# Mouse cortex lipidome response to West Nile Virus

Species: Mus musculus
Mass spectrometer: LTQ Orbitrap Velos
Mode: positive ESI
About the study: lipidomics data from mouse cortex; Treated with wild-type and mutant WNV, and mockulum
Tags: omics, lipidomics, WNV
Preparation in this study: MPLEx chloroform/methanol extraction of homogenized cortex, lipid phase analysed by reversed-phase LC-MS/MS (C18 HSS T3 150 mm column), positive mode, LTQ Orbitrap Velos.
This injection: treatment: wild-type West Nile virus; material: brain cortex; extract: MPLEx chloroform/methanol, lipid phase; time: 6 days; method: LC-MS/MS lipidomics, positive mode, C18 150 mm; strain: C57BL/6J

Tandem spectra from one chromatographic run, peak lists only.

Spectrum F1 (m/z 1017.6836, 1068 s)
strong (>30%): 496.3322 522.3230 625.4373
medium (5-30%): 478.3443 504.3588 510.3458 536.3375 679.3282

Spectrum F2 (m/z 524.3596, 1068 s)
strong (>30%): 184.0732 185.0768
medium (5-30%): 186.0775
weak (<5%): 104.1070

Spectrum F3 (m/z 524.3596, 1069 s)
strong (>30%): 184.0097 185.0168 506.3841
medium (5-30%): 186.0405
weak (<5%): 504.4020

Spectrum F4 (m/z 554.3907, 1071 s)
strong (>30%): 413.2756 496.2639
medium (5-30%): 509.4692 536.3064 537.4066

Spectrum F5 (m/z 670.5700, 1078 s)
strong (>30%): 652.5533
medium (5-30%): 397.3362 432.2370 490.4950 539.4495 572.4619 607.3546 612.6382 614.3431 620.5261 625.5835 638.3553 653.3600 660.9381

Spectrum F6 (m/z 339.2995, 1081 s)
strong (>30%): 267.3322 321.2599
medium (5-30%): 171.1693 197.1069 207.1854 227.1183 231.1826 265.1580 271.1912 303.0891 304.2920 322.2435 323.3624
weak (<5%): 285.2098

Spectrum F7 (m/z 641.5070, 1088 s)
strong (>30%): 538.1642 623.6041
medium (5-30%): 293.2632 295.2415 339.2124 362.3057 467.3447 500.6954 553.6155 578.4203 597.6465 603.2224 619.3203 624.3801

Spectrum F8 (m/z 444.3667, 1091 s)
strong (>30%): 144.9965 265.2553 283.1696 367.2904 385.3060
medium (5-30%): 247.1893 255.2167 269.2754 311.2784 381.3068 399.2295 426.3679 427.2361 428.2830

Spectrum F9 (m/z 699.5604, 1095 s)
strong (>30%): 641.5285
medium (5-30%): 172.0382 210.0559 256.1987 280.1923 292.1925 296.2936 302.1330 310.2187 328.2306 362.2792 601.5720 623.5022 681.2943

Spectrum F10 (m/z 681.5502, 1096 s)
strong (>30%): 292.1955 623.5114
medium (5-30%): 285.2472 296.2634 310.2705 326.2708 328.1323 605.6068
weak (<5%): 294.2255 308.1873 320.2606 344.3402 583.6194 620.3090

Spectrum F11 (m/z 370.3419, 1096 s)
strong (>30%): 116.9678 195.0357
medium (5-30%): 106.0860 268.9495 328.0819
weak (<5%): 184.8550

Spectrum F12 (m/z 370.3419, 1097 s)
strong (>30%): 325.2669 328.1411 352.2593 353.2753
medium (5-30%): 147.0388 211.1044 227.2228 263.1204 281.1297 282.0428 307.1847 310.2194 324.3163 335.1965
